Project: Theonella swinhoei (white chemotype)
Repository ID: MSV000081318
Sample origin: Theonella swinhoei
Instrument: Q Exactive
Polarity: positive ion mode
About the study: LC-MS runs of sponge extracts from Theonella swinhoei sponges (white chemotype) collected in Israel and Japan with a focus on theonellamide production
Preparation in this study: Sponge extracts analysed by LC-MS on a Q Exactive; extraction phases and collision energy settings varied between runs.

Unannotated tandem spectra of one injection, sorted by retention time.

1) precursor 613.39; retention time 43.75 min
mz,intensity
105.034,100
149.023,51
193.977,26
263.057,22
306.102,39
316.014,42
317.013,18
319.011,33
323.982,24
324.112,29
341.993,76
342.992,33
344.990,26
350.092,30

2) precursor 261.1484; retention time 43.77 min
mz,intensity
57.071,19
71.086,17
101.060,7
111.044,6
121.029,6
129.055,4
149.023,100
150.027,10

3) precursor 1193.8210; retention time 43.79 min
mz,intensity
149.023,100
150.027,31
151.028,7
167.034,12
168.037,4
171.005,7
189.016,9
301.141,31
302.144,5
413.266,69
414.269,17

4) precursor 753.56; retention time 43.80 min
mz,intensity
171.138,79
172.141,11
175.133,7
199.169,60
200.173,12
211.976,4
227.200,69
228.204,14
255.232,100
256.235,25
307.098,4
336.174,8
337.181,13
355.193,9

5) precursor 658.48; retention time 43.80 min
mz,intensity
227.200,62
228.203,15
233.175,100
234.178,15
251.185,15
267.268,12
270.315,89
271.943,31
289.954,20
291.216,22
307.263,14
315.933,14
333.944,14
359.028,16

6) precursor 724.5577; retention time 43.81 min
mz,intensity
57.071,3
59.050,8
71.086,3
95.086,3
199.169,100
200.173,14
227.200,94
228.204,15

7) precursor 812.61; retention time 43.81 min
mz,intensity
171.138,79
172.141,8
175.133,8
199.169,13
227.013,4
227.200,21
229.009,47
233.175,5
255.232,100
256.235,18
359.014,17
423.344,7
563.375,4
621.419,4

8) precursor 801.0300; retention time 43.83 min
mz,intensity
167.034,100
168.037,14
335.115,7
353.126,11
371.003,2
413.265,2
458.903,2

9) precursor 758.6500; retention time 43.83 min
mz,intensity
157.122,33
167.034,28
175.133,100
227.200,90
233.175,40
240.081,27
241.180,57
259.190,39
308.141,36
310.158,50
329.177,73
347.188,35
353.128,24
359.028,25

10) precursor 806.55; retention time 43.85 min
mz,intensity
301.141,42
302.144,22
306.102,22
316.013,31
323.982,16
324.113,13
334.024,11
341.993,48
342.993,12
350.092,19
413.266,100
414.269,97
415.273,21
436.108,19

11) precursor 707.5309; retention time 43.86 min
mz,intensity
57.034,3
57.071,5
59.050,20
71.086,5
81.071,3
85.102,3
87.045,3
95.086,4
199.169,100
200.173,12
227.200,93
228.204,14

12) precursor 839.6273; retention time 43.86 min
mz,intensity
117.091,21
121.029,3
149.023,100
150.027,3
157.122,7
167.034,12
175.133,13
233.174,4
341.304,5

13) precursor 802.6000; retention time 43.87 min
mz,intensity
167.034,11
168.037,4
171.005,4
189.016,6
301.141,31
302.144,5
335.116,4
353.126,7
413.266,100
414.269,22

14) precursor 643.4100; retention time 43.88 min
mz,intensity
149.023,17
157.122,15
165.971,16
175.133,33
193.966,60
211.977,100
242.002,26
269.996,17
285.991,14
288.080,16
306.090,22
323.094,24
324.101,24
338.133,14

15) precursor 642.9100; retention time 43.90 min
mz,intensity
149.023,24
157.122,16
165.971,14
175.133,41
193.966,58
211.977,100
242.002,27
269.997,21
285.991,16
288.080,14
306.090,22
323.093,23
324.101,28
338.132,14

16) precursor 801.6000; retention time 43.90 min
mz,intensity
167.034,92
168.037,22
169.038,2
171.005,3
189.015,6
301.141,31
335.117,7
353.128,11
413.266,100
483.131,3
595.253,2

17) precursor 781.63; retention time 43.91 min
mz,intensity
167.034,25
168.037,4
175.133,2
241.180,4
281.172,4
301.141,11
393.297,100
413.266,45

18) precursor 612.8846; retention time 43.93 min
mz,intensity
105.034,100
149.023,40
193.977,29
263.058,20
306.102,45
316.013,55
317.012,20
319.011,35
323.983,30
324.112,28
341.993,92
342.992,35
344.990,32
350.092,35

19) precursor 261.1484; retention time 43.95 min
mz,intensity
57.071,15
65.039,2
71.086,16
101.060,3
111.044,3
121.029,5
129.055,2
149.023,100
150.027,10

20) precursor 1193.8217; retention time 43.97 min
mz,intensity
149.023,100
150.027,32
151.028,7
167.034,11
168.037,3
171.005,8
189.016,10
301.141,34
302.144,6
413.266,71
414.269,18

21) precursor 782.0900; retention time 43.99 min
mz,intensity
167.034,13
168.037,3
281.172,6
301.141,14
393.297,100
394.301,9
413.265,48
414.270,5

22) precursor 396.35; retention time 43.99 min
mz,intensity
90.056,25
132.102,11
149.023,69
150.027,92
151.028,100
152.031,42
153.034,3
168.037,4
169.039,5
170.042,2

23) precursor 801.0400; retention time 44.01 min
mz,intensity
167.034,100
168.037,11
279.158,3
335.115,6
353.125,9
354.128,2
413.266,10
595.253,2

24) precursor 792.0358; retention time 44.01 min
mz,intensity
117.091,3
149.023,100
150.027,10
167.034,6
319.011,4
339.197,16
340.200,4
344.990,3
357.208,63
358.211,15
375.219,15
376.222,4
505.224,13
506.228,5

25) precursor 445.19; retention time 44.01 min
mz,intensity
149.045,3
167.055,8
225.043,3
342.996,3
359.028,13
360.029,4
361.026,3
416.147,8
417.155,100
418.158,31
419.153,13

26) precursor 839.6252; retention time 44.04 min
mz,intensity
117.091,16
149.023,100
150.027,3
157.122,5
167.034,13
175.133,9
233.175,3
357.208,2

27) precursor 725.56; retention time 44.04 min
mz,intensity
171.138,24
172.141,3
199.169,90
200.173,15
227.200,100
228.204,18
229.207,2
255.232,31
256.235,7

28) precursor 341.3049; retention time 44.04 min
mz,intensity
55.055,8
57.034,30
57.071,100
67.055,16
69.071,18
71.086,93
81.071,26
83.086,21
85.102,56
89.060,10
95.086,41
97.102,14
109.102,21
123.117,9

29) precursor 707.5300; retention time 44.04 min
mz,intensity
149.023,5
171.138,24
172.141,3
175.133,2
199.169,93
200.172,13
227.200,100
228.204,16
255.231,33
256.235,6

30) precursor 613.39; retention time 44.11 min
mz,intensity
105.034,100
149.023,37
193.977,31
211.988,20
306.102,43
307.101,23
316.013,43
319.011,23
323.982,25
324.113,25
341.993,75
342.992,29
344.990,22
350.091,29

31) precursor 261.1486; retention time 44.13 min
mz,intensity
57.071,15
65.039,2
71.086,14
111.044,2
121.029,6
149.023,100
150.027,10

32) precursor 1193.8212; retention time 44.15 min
mz,intensity
149.023,100
150.027,31
151.028,8
167.034,10
168.037,3
171.005,11
189.016,14
301.141,45
302.144,8
413.266,94
414.269,23
415.273,3

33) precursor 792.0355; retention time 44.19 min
mz,intensity
149.023,100
150.027,10
167.034,7
211.976,3
319.011,3
337.179,3
339.197,17
340.200,4
357.208,63
358.211,14
375.219,17
376.222,4
505.224,14
506.228,5

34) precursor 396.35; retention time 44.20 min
mz,intensity
90.056,20
132.102,8
149.023,67
150.027,89
151.028,100
152.031,41
153.033,3
167.034,2
168.037,3
169.039,5
170.042,2

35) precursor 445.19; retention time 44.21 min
mz,intensity
167.055,3
359.028,4
416.147,8
417.155,100
418.158,30
419.153,13

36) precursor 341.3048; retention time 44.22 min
mz,intensity
55.055,9
57.034,34
57.071,100
67.055,14
69.071,23
71.086,86
81.070,26
83.086,21
85.102,55
89.060,10
95.086,44
97.102,19
109.102,18
341.304,8

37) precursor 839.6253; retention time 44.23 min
mz,intensity
117.091,12
149.023,100
157.122,4
167.034,13
175.133,7
233.175,3
357.208,3

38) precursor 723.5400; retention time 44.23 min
mz,intensity
171.138,26
172.141,2
199.169,88
200.173,9
227.200,100
228.204,12
255.232,34
256.235,5

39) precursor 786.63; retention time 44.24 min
mz,intensity
167.034,16
281.170,5
301.141,17
302.144,7
391.283,9
393.296,100
394.301,96
395.271,6
397.294,4
413.266,44
414.270,43
524.635,5
566.202,5
784.069,6

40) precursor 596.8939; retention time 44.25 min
mz,intensity
105.034,6
149.023,100
150.027,10
187.024,6
199.045,6
199.169,6
311.040,11
329.050,18
339.197,11
355.030,7
357.208,44
358.211,9
375.219,15
441.175,12

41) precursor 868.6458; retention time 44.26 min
mz,intensity
149.023,100
150.027,4
157.122,15
159.138,3
167.034,15
175.133,27
176.136,3
211.977,3
213.185,3
227.200,10
233.175,12
255.933,4
273.943,4
299.062,3

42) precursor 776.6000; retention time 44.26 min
mz,intensity
167.034,100
241.179,19
259.190,13
344.989,4
419.316,2
457.112,3
774.543,2

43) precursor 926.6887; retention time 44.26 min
mz,intensity
149.023,100
150.027,7
157.122,40
159.138,9
175.133,83
233.174,35
255.232,8
282.277,12
294.913,8
299.061,20
359.028,10
425.828,13
481.817,10
537.305,9

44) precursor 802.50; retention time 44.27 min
mz,intensity
167.034,13
168.037,5
171.005,4
189.016,5
301.141,33
302.144,5
335.115,3
353.127,6
357.207,3
413.266,100
414.269,23

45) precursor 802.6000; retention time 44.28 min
mz,intensity
167.034,18
168.037,6
169.039,2
171.005,4
189.016,5
301.140,31
302.144,4
335.116,3
353.127,6
413.266,100
414.269,22

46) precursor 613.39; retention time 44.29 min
mz,intensity
105.034,100
149.023,47
193.977,29
211.988,21
306.102,39
307.101,21
316.014,37
319.011,24
323.982,28
324.113,26
341.993,81
342.992,28
344.991,22
350.091,30

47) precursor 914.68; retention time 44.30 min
mz,intensity
233.175,93
239.107,26
241.122,64
359.028,30
407.817,29
425.827,82
426.828,32
443.839,31
481.817,100
482.818,26
523.388,34
737.497,31
911.630,26
912.629,49

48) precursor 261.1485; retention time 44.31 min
mz,intensity
57.071,16
71.086,15
101.060,3
111.044,3
121.029,6
129.055,2
149.023,100
150.027,10

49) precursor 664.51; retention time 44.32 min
mz,intensity
149.023,4
175.133,4
199.169,93
200.173,14
227.200,100
228.204,19
229.207,2

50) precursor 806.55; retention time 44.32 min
mz,intensity
189.016,10
301.141,40
302.144,20
306.102,16
316.013,20
323.982,11
324.112,13
341.992,32
342.992,11
350.092,14
413.266,95
414.269,100
415.272,20
436.108,10

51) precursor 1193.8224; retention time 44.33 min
mz,intensity
149.023,100
150.027,30
151.028,8
167.034,11
168.037,3
171.005,10
189.016,15
301.141,48
302.144,8
357.208,2
413.266,98
414.269,24
415.272,2

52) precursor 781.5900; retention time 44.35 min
mz,intensity
167.034,26
168.037,5
175.132,4
281.171,4
301.142,12
393.297,100
413.266,48

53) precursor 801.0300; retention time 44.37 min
mz,intensity
167.034,100
168.037,17
270.060,2
279.159,3
301.139,2
335.118,2
353.126,10
357.208,3
391.284,4
413.266,15
619.444,2

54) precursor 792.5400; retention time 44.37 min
mz,intensity
149.023,100
150.027,10
167.034,7
211.976,3
319.011,4
339.197,17
340.201,4
344.990,4
357.208,63
358.211,15
375.219,17
376.222,4
505.224,15
506.227,5

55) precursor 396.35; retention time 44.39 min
mz,intensity
90.056,49
132.102,21
149.023,68
150.027,92
151.028,100
152.031,42
153.033,3
167.034,2
168.037,4
169.039,6
170.041,3

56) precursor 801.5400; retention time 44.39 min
mz,intensity
167.034,94
168.037,18
169.039,2
171.005,3
189.015,2
301.140,25
335.116,7
353.128,10
357.208,3
413.266,100
595.255,2

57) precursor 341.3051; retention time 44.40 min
mz,intensity
55.055,10
57.034,29
57.071,100
67.055,17
69.071,22
71.086,93
81.071,28
83.086,23
85.102,60
89.060,10
95.086,45
97.102,20
109.102,21
123.117,9

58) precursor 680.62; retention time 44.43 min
mz,intensity
147.065,2
199.169,92
200.173,12
227.200,100
228.204,17

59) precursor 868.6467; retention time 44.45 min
mz,intensity
121.029,3
133.086,3
149.023,100
150.027,3
157.122,13
159.138,3
167.034,15
175.133,28
176.136,3
213.185,3
227.200,11
233.175,10
235.977,3
853.584,3

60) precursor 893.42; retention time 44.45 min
mz,intensity
227.200,38
233.175,100
234.179,13
235.977,56
253.987,17
291.217,24
307.263,21
348.103,19
357.208,20
359.028,11
429.254,22
500.389,12
501.392,13
853.580,10
